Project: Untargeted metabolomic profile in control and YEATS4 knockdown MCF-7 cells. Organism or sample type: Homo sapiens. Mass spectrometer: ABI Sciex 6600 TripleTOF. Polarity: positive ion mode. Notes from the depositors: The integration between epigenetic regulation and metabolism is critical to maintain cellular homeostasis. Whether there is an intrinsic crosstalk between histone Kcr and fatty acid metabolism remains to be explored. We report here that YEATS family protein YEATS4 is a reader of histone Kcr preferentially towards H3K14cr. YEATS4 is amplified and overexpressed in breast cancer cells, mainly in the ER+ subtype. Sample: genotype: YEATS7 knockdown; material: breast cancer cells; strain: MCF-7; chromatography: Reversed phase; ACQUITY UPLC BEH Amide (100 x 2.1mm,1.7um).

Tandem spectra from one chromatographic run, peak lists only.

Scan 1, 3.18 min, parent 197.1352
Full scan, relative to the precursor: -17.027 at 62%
mz,intensity
97.0796,100
132.9620,50
56.9694,25
69.0341,25
69.9620,25
72.9412,25
82.0592,25
83.0641,25
86.0988,25
95.0904,25
107.0450,25
110.0568,25
114.9518,25
142.9586,25
151.1259,25
152.0690,25
152.9350,25
154.1243,25
166.9278,25
175.9323,25
197.1353,25
137.8746,21
139.9334,21
141.1429,21
141.9154,21
143.9568,21
144.9381,21
145.8295,21
147.9449,21
149.1868,21
150.0963,21
153.1506,21
161.0823,21
167.8715,21
168.0300,21
172.0027,21

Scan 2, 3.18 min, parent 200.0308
mz,intensity
98.9761,100
54.9864,7
71.9531,6

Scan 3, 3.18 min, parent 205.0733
mz,intensity
85.0121,100
98.9775,83
102.0419,59
58.9961,47
44.0495,24
56.0492,24
86.9918,24
55.0354,12
74.0278,12
76.0242,12
76.9336,12
78.9523,12
81.0262,12
81.9624,12
88.0264,12
93.0675,12
100.0402,12
116.0256,12
121.0286,12
134.0174,12
135.8916,12
141.8350,12
144.0125,12
145.0989,12
146.1028,12
161.0467,12
161.9414,12
162.0577,12
169.0352,12
186.8160,12
195.0571,12
200.8504,12
49.9687,10
52.0564,10
53.0282,10
151.1968,10

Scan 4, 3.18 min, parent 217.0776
mz,intensity
98.9789,100
74.9339,28
55.0552,18
76.9312,18
82.0324,18
83.0501,18
102.8684,18
46.0701,9
58.0672,9
59.0512,9
65.0224,9
69.0563,9
80.9528,9
85.0147,9
91.0597,9
96.9550,9
100.9757,9
105.1271,9
108.9157,9
111.0528,9
115.9500,9
118.0004,9
120.0950,9
136.0653,9
155.0784,9
173.0919,9
191.8475,9
148.0629,8
148.8266,8
150.9566,8
152.8846,8
153.0010,8
155.8371,8
156.0671,8
157.8701,8
158.0732,8

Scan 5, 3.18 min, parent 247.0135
mz,intensity
136.0621,100
148.0646,34
79.0535,23
98.9803,23
104.9974,23
144.0715,23
46.0692,11
57.0670,11
75.0519,11
84.0508,11
98.1014,11
112.0413,11
134.9937,11
146.0451,11
155.0732,11
176.0983,11
190.1945,11
208.0501,11
217.1064,11
218.0704,11
229.0850,11
231.2085,11
164.1631,10
165.8890,10
168.0172,10
168.2104,10
174.1733,10
175.0573,10
175.8149,10
177.1349,10
180.8766,10
182.1433,10
184.1974,10
185.0415,10
186.0216,10
186.7814,10

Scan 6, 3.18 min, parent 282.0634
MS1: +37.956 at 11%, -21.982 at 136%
mz,intensity
98.9789,100
240.9967,33
136.0637,13
59.0480,7
110.0981,7
111.8673,7
120.0888,7
123.1201,7
125.0912,7
132.0754,7
134.1020,7
136.8353,7
137.0606,7
152.0776,7
179.0516,7
187.1946,7
199.0500,7
201.0696,7
205.0508,7
219.1946,7
220.1924,7
221.1799,7
223.8738,7
223.9789,7
240.0203,7
247.9358,7
264.1932,7
197.1570,6
198.8161,6
199.9730,6
203.0533,6
205.8465,6
205.9574,6
208.1049,6
209.1442,6
211.8049,6

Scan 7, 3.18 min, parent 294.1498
mz,intensity
136.0653,100
98.9789,67
128.0701,67
161.1002,67
61.0144,33
86.0949,33
100.0781,33
103.0252,33
119.0454,33
127.0194,33
136.9537,33
150.8979,33
157.0536,33
210.1107,33
217.0029,33
234.7673,33
242.9467,33
250.0292,33
183.0016,29
185.8817,29
187.1061,29
190.8560,29
191.0211,29
191.2446,29
191.8066,29
192.1104,29
192.9001,29
193.0387,29
204.0217,29
205.1615,29
205.8283,29
206.1006,29
206.9468,29
208.9979,29
210.8488,29
217.1706,29

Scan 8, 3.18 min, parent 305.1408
mz,intensity
46.0673,100
86.8778,50
127.0685,50
135.8490,50
137.0721,50
146.9194,50
178.8956,50
179.0591,50
183.0472,50
189.9717,50
204.8657,50
222.8446,50
292.1956,50
302.0548,50
204.1060,43
205.2420,43
205.7920,43
206.9812,43
212.1937,43
213.0441,43
214.0648,43
214.9520,43
216.1859,43
216.7814,43
217.9438,43
218.1098,43
219.1758,43
219.7942,43
220.1110,43
223.0461,43
224.1830,43
225.7449,43
226.1611,43
226.8781,43
227.0158,43
227.1873,43

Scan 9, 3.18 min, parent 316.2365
mz,intensity
72.0831,100
98.9761,50
172.9421,50
214.9582,50
256.9745,50
46.9452,25
83.0577,25
98.0597,25
102.1015,25
113.0985,25
156.9514,25
171.1614,25
213.8757,25
216.9511,25
230.9863,25
234.1045,25
256.0989,25
257.9735,25
298.1158,25
305.1009,25
224.9622,21
225.8759,21
229.1978,21
232.1733,21
232.9276,21
233.9476,21
235.2046,21
238.0344,21
239.1046,21
242.9183,21
243.1198,21
245.1972,21
246.1246,21
248.8683,21
250.3093,21
251.9440,21

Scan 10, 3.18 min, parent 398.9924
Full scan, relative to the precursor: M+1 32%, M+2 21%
mz,intensity
256.9768,100
129.0612,50
180.9824,50
214.9643,50
72.9472,25
82.9502,25
92.0306,25
98.9160,25
111.0439,25
164.1685,25
233.9992,25
237.8913,25
274.9848,25
280.9809,25
285.9117,25
297.9532,25
302.2576,25
308.3301,25
340.9337,25
374.0223,25
394.7014,25
242.2200,21
245.8490,21
246.7975,21
246.9763,21
249.9314,21
268.8184,21
279.0219,21
279.2779,21
282.7741,21
283.0861,21
288.1379,21
289.9777,21
290.1476,21
290.7536,21
291.9843,21

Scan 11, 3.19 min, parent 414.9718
mz,intensity
256.9723,100
98.9789,19
49.0461,10
59.0598,10
112.8908,10
136.0621,10
180.8407,10
204.0418,10
234.9568,10
274.9825,10
279.0947,10
280.0911,10
288.7656,10
308.2388,10
312.8725,10
313.9747,10
331.8710,10
333.1420,10
339.0757,10
345.8662,10
372.8952,10
374.9388,10
391.9560,10
271.7295,8
271.9241,8
275.2179,8
286.1898,8
313.0988,8
317.3205,8
317.6886,8
318.2575,8
319.0126,8
320.1381,8
321.8629,8
323.6884,8
324.3638,8

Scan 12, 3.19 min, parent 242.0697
mz,intensity
98.9761,100
99.9783,17
113.0357,17
71.9555,11
89.0420,11
110.0332,11
141.0428,11
42.9171,6
51.8953,6
55.9893,6
60.9628,6
73.0877,6
80.0311,6
82.0324,6
84.0469,6
84.8942,6
95.0726,6
101.0138,6
101.9553,6
114.9488,6
116.9904,6
131.0920,6
138.0594,6
154.9384,6
164.1667,6
166.0954,5
169.9482,5
171.1118,5
174.0788,5
177.1349,5
179.2152,5
179.9950,5
180.1459,5
180.9427,5
181.0543,5
182.8704,5

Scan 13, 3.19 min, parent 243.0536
mz,intensity
98.9761,100
100.9828,40
84.0430,20
91.0597,20
95.0520,20
99.9811,20
102.0022,20
110.0288,20
111.0306,20
124.0294,20
133.0106,20
142.0560,20
161.0823,20
170.8214,20
174.0417,20
180.1270,20
183.0890,20
197.0820,20
220.0568,20
221.9287,20
226.0956,20
154.0685,17
155.0749,17
156.1988,17
156.9884,17
157.9107,17
158.8728,17
159.8628,17
160.1064,17
169.0645,17
170.9904,17
171.1393,17
173.0031,17
173.8248,17
175.9510,17
176.1430,17

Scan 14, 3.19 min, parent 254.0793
mz,intensity
209.0690,100
213.0605,100
235.9812,100
59.0523,50
66.9276,50
70.9458,50
81.0160,50
82.9976,50
87.0875,50
88.0765,50
96.1127,50
98.9747,50
106.0860,50
118.1165,50
132.0706,50
136.0555,50
138.0413,50
165.0267,50
166.0809,50
173.9101,50
190.7861,50
195.0434,50
207.1430,50
209.1726,50
211.0876,50
212.0893,50
216.9615,50
235.0344,50
236.1777,50
180.0553,43
189.8207,43
191.1590,43
192.1416,43
193.9477,43
194.1161,43
195.9099,43

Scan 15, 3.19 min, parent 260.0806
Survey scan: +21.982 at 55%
mz,intensity
98.9775,100
116.9919,7
157.0465,7
156.9391,4
187.1619,4

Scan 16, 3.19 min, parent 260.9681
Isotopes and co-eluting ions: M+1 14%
mz,intensity
98.9775,100
134.9251,23
59.0631,12
70.0596,12
76.0278,12
80.8681,12
99.9783,12
102.9097,12
108.9098,12
109.0683,12
114.1441,12
130.0274,12
130.8974,12
141.0478,12
144.1423,12
145.8617,12
149.0993,12
158.0308,12
162.1078,12
182.9464,12
185.9545,12
188.0936,12
197.8680,12
202.1651,12
207.8394,12
217.0753,12
219.0510,12
221.0127,12
225.1098,12
226.9988,12
174.0435,10
174.8696,10
175.0350,10
176.8095,10
177.0301,10
177.9663,10

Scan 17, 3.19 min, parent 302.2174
mz,intensity
72.0819,100
86.0988,67
98.9789,67
260.9685,67
42.9125,33
51.9237,33
61.9975,33
78.0967,33
102.9753,33
118.1455,33
131.9091,33
152.1244,33
158.9349,33
165.1134,33
172.9403,33
177.1161,33
180.0798,33
200.9779,33
218.9450,33
223.7855,33
244.7507,33
260.7143,33
276.7144,33
283.1382,33
287.9876,33
204.1683,29
205.0246,29
206.9307,29
207.2320,29
208.0968,29
209.1340,29
219.1114,29
228.2625,29
230.1583,29
231.0418,29
231.2897,29

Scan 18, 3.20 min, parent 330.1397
mz,intensity
98.9887,100
198.0855,67
228.9085,67
48.0435,33
52.9393,33
60.0882,33
73.9904,33
120.9343,33
136.0916,33
148.1005,33
149.0392,33
167.8660,33
173.1973,33
185.1466,33
185.9047,33
186.8813,33
190.8871,33
203.0273,33
217.2017,33
251.1972,33
270.9285,33
280.6912,33
300.9542,33
227.2636,29
230.1604,29
231.1166,29
231.8415,29
242.2003,29
243.1220,29
253.9690,29
255.2293,29
257.1413,29
258.1270,29
259.2459,29
260.1201,29
261.2047,29

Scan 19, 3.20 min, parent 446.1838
mz,intensity
44.9298,100
134.0044,100
147.1119,100
183.1575,100
187.8046,100
198.0855,100
217.1085,100
254.0631,100
260.9572,100
279.0924,100
280.2228,100
284.3526,100
329.6830,100
343.9166,100
360.3773,100
387.0052,100
414.4907,100
434.2660,100
437.3759,100
442.7474,100
326.8643,86
328.2225,86
329.0148,86
329.9459,86
331.0036,86
331.7686,86
332.1373,86
332.3806,86
334.8423,86
334.9683,86
336.3020,86
337.2176,86
340.0831,86
341.3464,86
342.3650,86
343.3148,86

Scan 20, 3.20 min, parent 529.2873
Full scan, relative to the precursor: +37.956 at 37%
mz,intensity
58.9476,100
107.9571,100
120.0858,100
133.1435,100
136.0768,100
183.1898,100
201.1333,100
239.1958,100
274.7006,100
314.2911,100
329.1678,100
422.8961,100
446.1605,100
446.3624,100
511.7156,100
385.3261,86
387.0135,86
387.2182,86
387.8185,86
388.9485,86
390.0940,86
392.2538,86
392.3818,86
396.7478,86
397.0474,86
402.6650,86
403.8052,86
405.3967,86
405.7108,86
406.9828,86
407.6862,86
408.4556,86
410.8449,86
411.0900,86
412.0394,86
412.5074,86

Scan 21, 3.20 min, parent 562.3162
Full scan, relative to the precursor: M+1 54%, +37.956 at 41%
mz,intensity
356.1823,100
374.1854,75
89.0619,50
474.6569,50
133.0657,25
155.0732,25
160.0726,25
166.0501,25
167.9407,25
174.1993,25
177.1143,25
178.9219,25
182.8647,25
183.1271,25
189.1861,25
239.1285,25
276.7331,25
278.2525,25
282.1883,25
283.0767,25
308.7868,25
311.8368,25
312.2613,25
320.8552,25
321.2077,25
330.0455,25
330.3724,25
410.8079,25
412.9899,25
415.2664,25
415.3982,25
443.2266,25
458.6521,25
459.3356,25
485.9138,25
491.0700,25

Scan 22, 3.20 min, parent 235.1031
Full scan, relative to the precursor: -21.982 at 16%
mz,intensity
112.0488,100
131.0888,100
156.0723,100
60.0609,50
86.0623,50
97.9957,50
98.9789,50
121.1043,50
161.0699,50
174.9551,50
187.9953,50
192.7713,50
207.0783,50
150.9998,43
152.0984,43
152.8255,43
152.9419,43
156.8176,43
158.8268,43
160.0512,43
160.9094,43
161.8091,43
164.1162,43
166.9242,43
169.0023,43
169.2034,43
171.1485,43
172.8386,43
174.7859,43
175.8895,43
176.8077,43
176.9198,43
178.8880,43
179.1118,43
182.2210,43
182.9350,43

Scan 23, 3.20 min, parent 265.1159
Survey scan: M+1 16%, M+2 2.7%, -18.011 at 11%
mz,intensity
136.0653,100
82.0299,16
178.0751,13
148.0646,6
112.0398,4
177.0713,4

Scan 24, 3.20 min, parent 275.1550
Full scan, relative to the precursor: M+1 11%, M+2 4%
mz,intensity
212.1200,100
132.0173,90
154.1261,81
86.0062,76
97.0104,45
93.0702,42
151.0637,37
169.0736,34
135.0835,32
67.0552,28
109.1035,28
230.1327,23
119.0883,20
85.0289,19
69.0714,17
258.1248,17
76.0229,16
195.0924,16
136.0653,15
79.0572,14
177.0806,13
56.0503,13
86.9918,12
137.0984,12
107.0901,11
58.9961,10
229.1424,10
141.0745,8
91.0570,7
95.0863,7
111.0854,7
125.0472,7
155.1152,7
178.1295,7
105.0032,6
196.1361,6

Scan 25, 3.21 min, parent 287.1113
mz,intensity
60.0598,100
86.0088,100
154.1296,100
195.0944,100
212.1282,100
76.0205,67
97.0159,67
112.0577,67
113.0537,67
128.9543,67
132.0173,67
171.1596,67
230.1306,67
258.1248,67
55.0166,33
59.0631,33
67.0564,33
69.0749,33
78.9560,33
81.0717,33
85.0186,33
91.0570,33
95.0465,33
98.9761,33
109.1065,33
111.0335,33
114.1096,33
127.1002,33
137.1001,33
141.0812,33
151.0672,33
154.8020,33
155.1082,33
169.0773,33
177.0582,33
184.1059,33

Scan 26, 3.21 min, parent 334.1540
mz,intensity
59.0620,100
60.0566,75
84.0791,50
232.9319,50
312.8676,50
42.0360,25
43.0286,25
46.9105,25
93.0702,25
98.9789,25
105.8994,25
136.0408,25
147.0812,25
184.0945,25
190.9162,25
199.9810,25
215.0901,25
234.9267,25
259.1147,25
274.9102,25
218.0206,21
220.0735,21
221.1004,21
222.7628,21
222.9327,21
223.2749,21
225.0529,21
227.0518,21
236.9364,21
238.9329,21
242.2332,21
244.8650,21
246.7555,21
247.9425,21
249.0457,21
250.1448,21

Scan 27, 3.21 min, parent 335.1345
mz,intensity
335.1381,100
59.0620,60
60.0577,60
45.0004,40
46.0654,20
186.0983,20
200.0665,20
232.8998,20
256.9430,20
261.7501,20
267.2079,20
271.9960,20
303.3385,20
318.1121,20
331.3847,20
230.0325,17
230.1477,17
230.8689,17
230.9927,17
231.1124,17
232.7518,17
233.9325,17
235.1184,17
235.9294,17
238.2838,17
239.0589,17
240.2555,17
242.2375,17
244.8540,17
248.8018,17
249.9959,17
250.7453,17
251.0435,17
255.1911,17
256.7470,17
257.7140,17

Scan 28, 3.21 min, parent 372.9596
mz,intensity
214.9561,100
235.1162,80
123.0562,60
223.1111,60
267.1091,60
270.9239,60
312.9372,60
201.0736,40
256.9858,40
314.1516,40
321.0213,40
122.8925,20
125.0456,20
130.0562,20
136.0555,20
137.0672,20
168.8727,20
172.9329,20
181.0732,20
184.7873,20
196.9459,20
199.8300,20
211.1877,20
211.8376,20
215.7914,20
228.8957,20
241.1255,20
245.2236,20
247.7964,20
249.1766,20
251.7856,20
258.9473,20
260.9821,20
270.7505,20
311.0183,20
313.1038,20

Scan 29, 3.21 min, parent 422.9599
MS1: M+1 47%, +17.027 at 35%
mz,intensity
130.8508,100
296.9643,100
59.0642,50
76.0070,50
109.1006,50
110.9758,50
112.0101,50
115.1237,50
123.0593,50
127.1081,50
139.9533,50
168.0883,50
175.0722,50
176.2251,50
200.9281,50
222.7943,50
224.1514,50
227.9569,50
237.1268,50
238.9763,50
242.9949,50
247.0956,50
249.8048,50
266.0375,50
272.7869,50
272.9077,50
275.1340,50
304.1909,50
315.0265,50
317.8339,50
318.9549,50
319.1205,50
323.1753,50
324.0172,50
332.8163,50
333.7939,50

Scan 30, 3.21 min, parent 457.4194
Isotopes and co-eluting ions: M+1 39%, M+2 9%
mz,intensity
457.4189,100
112.0577,25
116.0741,25
398.3450,25
42.0059,17
296.9425,17
380.3326,17
113.0552,8
122.0154,8
124.9200,8
137.1445,8
151.9165,8
153.9203,8
158.0926,8
161.0502,8
168.9877,8
170.1920,8
172.8663,8
195.8646,8
205.0588,8
208.0583,8
214.9561,8
217.1520,8
220.0047,8
240.0334,8
242.9533,8
253.8123,8
256.9655,8
257.9713,8
260.2289,8
270.9100,8
274.9941,8
281.9428,8
372.8301,8
372.9549,8
398.9203,8

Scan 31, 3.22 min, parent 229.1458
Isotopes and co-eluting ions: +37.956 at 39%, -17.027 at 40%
mz,intensity
112.0533,100
113.0582,42
86.0102,21
109.1050,21
44.9901,11
55.0458,11
67.0449,11
69.0493,11
81.9091,11
84.0779,11
94.0477,11
96.0301,11
97.8969,11
99.1328,11
102.0860,11
125.0756,11
128.0654,11
146.9262,11
167.8552,11
168.1940,11
170.9905,11
175.0760,11
179.8669,11
181.1300,11
221.7635,11
156.8670,9
156.9850,9
157.8860,9
158.8676,9
161.0949,9
163.9273,9
164.9726,9
165.8348,9
166.0267,9
170.2122,9
172.0452,9

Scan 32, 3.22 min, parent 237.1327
mz,intensity
120.0843,100
125.0756,90
80.0513,11
103.0581,11
108.0492,11
48.9802,5
59.0469,5
72.9616,5
110.9048,5
112.0533,5
117.8814,5
119.0838,5
126.0993,5
135.9343,5
137.9753,5
146.0825,5
149.1577,5
164.0677,5
174.8604,5
175.1336,5
193.7717,5
196.9184,5
204.9744,5
211.0346,5
235.0754,5
51.0113,5
54.0721,5
163.8536,5
165.0809,5
165.1875,5
166.0122,5
175.8616,5
176.8750,5
178.8637,5
180.7916,5
181.1338,5

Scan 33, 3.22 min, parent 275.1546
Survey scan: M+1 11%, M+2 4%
mz,intensity
212.1160,100
132.0141,85
154.1296,61
97.0132,54
151.0638,52
86.0076,48
135.0869,33
109.1050,30
258.1249,24
93.0730,24
169.0737,22
230.1307,20
177.0788,17
56.0513,17
98.9776,17
67.0564,16
195.0905,16
137.0985,16
95.0877,15
86.9905,14
58.9951,13
85.0303,13
229.1468,9
107.0930,9
55.0187,7
69.0715,7
76.0230,7
79.0573,7
91.0557,7
119.0930,7
141.0812,7
178.1314,7
74.0073,6
105.0018,6
111.0291,6
125.0441,6

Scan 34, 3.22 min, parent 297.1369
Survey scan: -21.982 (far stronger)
mz,intensity
219.1552,100
214.9603,66
132.0141,64
212.1119,37
196.9460,28
230.1328,28
85.0303,19
86.0063,19
93.0730,19
97.0132,19
154.1279,19
154.9438,19
169.0773,19
172.9514,19
105.0003,9
109.1080,9
112.9148,9
134.0744,9
135.0869,9
137.0968,9
138.9659,9
141.0462,9
151.0673,9
156.9374,9
164.0677,9
171.1505,9
178.1314,9
180.1459,9
194.9237,9
195.0807,9
207.1350,9
208.2449,9
212.9560,9
217.1314,9
223.9601,9
229.1447,9

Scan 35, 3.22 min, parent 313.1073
mz,intensity
223.1175,100
219.1531,75
235.1207,75
53.9523,50
91.0611,50
267.1069,50
301.3519,50
47.0068,25
69.9914,25
78.0421,25
80.9427,25
98.9356,25
103.9145,25
105.8459,25
119.0531,25
121.8665,25
134.0614,25
136.0621,25
141.0178,25
150.9256,25
153.0237,25
154.9385,25
170.8693,25
175.8616,25
185.1505,25
195.0434,25
196.9480,25
204.0660,25
207.0905,25
210.2106,25
221.0107,25
231.9636,25
232.2184,25
249.0636,25
252.2051,25
252.3190,25

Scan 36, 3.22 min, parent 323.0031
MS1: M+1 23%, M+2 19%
mz,intensity
240.9947,100
98.9804,31
73.0781,8
194.1240,8
259.0108,8
49.9429,4
56.0503,4
56.9153,4
99.1384,4
99.9671,4
105.0032,4
112.0919,4
116.9966,4
136.0654,4
140.0116,4
141.1630,4
148.0168,4
155.0015,4
162.9302,4
164.0173,4
177.9683,4
180.9769,4
188.8597,4
194.9512,4
209.8624,4
211.9666,4
212.7879,4
213.7505,4
214.8120,4
222.8825,4
223.1070,4
231.9807,4
248.2326,4
252.0199,4
255.1576,4
264.8584,4

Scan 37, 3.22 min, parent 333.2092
mz,intensity
59.0620,100
240.9947,19
42.0342,5
42.9042,5
48.9547,5
73.0745,5
86.0089,5
92.1250,5
94.0150,5
98.9888,5
100.0149,5
106.0991,5
112.0399,5
130.0691,5
149.0650,5
154.1296,5
172.9588,5
180.8502,5
185.7802,5
195.0140,5
212.1140,5
225.0635,5
250.7921,5
254.1125,5
255.2316,5
258.1294,5
258.3033,5
274.1373,5
275.1668,5
280.3053,5
284.8079,5
305.1452,5
237.9803,4
246.8351,4
247.7191,4
249.0237,4

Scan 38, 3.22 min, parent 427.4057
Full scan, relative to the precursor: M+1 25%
mz,intensity
256.9814,100
98.9790,75
84.0804,50
144.1087,50
400.6570,50
47.0396,25
72.0808,25
92.9280,25
104.8967,25
112.0503,25
114.8992,25
161.1395,25
165.1333,25
196.8967,25
199.1532,25
214.9583,25
238.2167,25
274.9896,25
316.8177,25
327.9197,25
330.7737,25
346.8629,25
352.4155,25
362.7638,25
368.9032,25
377.8045,25
379.8177,25
391.2915,25
403.9070,25
410.3383,25
413.7187,25
290.8856,21
293.0732,21
294.1015,21
335.9183,21
336.4001,21

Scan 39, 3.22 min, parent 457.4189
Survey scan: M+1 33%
mz,intensity
457.4222,100
158.0856,24
256.9769,24
258.9723,24
398.3424,24
70.0655,12
98.8867,12
105.0363,12
112.0518,12
116.0757,12
120.1197,12
123.1233,12
164.1325,12
165.9217,12
190.0687,12
194.7688,12
216.7960,12
237.7354,12
254.2245,12
257.9804,12
272.1398,12
273.2701,12
274.3095,12
309.1501,12
312.9199,12
347.2661,12
361.0714,12
368.8735,12
369.4298,12
372.9334,12
380.3410,12
396.9132,12
400.8315,12
410.3753,12
427.1990,12
446.6863,12

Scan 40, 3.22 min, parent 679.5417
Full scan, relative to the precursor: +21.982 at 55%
mz,intensity
679.5420,100
457.4192,28
66.0372,14
121.9472,14
177.7808,14
179.1758,14
184.0831,14
188.7998,14
192.8397,14
207.0460,14
216.2046,14
281.1389,14
296.3230,14
300.7569,14
312.8826,14
313.7483,14
340.3088,14
362.8040,14
366.0421,14
366.8035,14
378.9281,14
389.1732,14
397.0756,14
398.3424,14
402.4115,14
442.1032,14
448.9287,14
449.8553,14
451.0991,14
467.3523,14
472.4674,14
480.0982,14
496.1409,14
506.2371,14
514.5333,14
517.9755,14
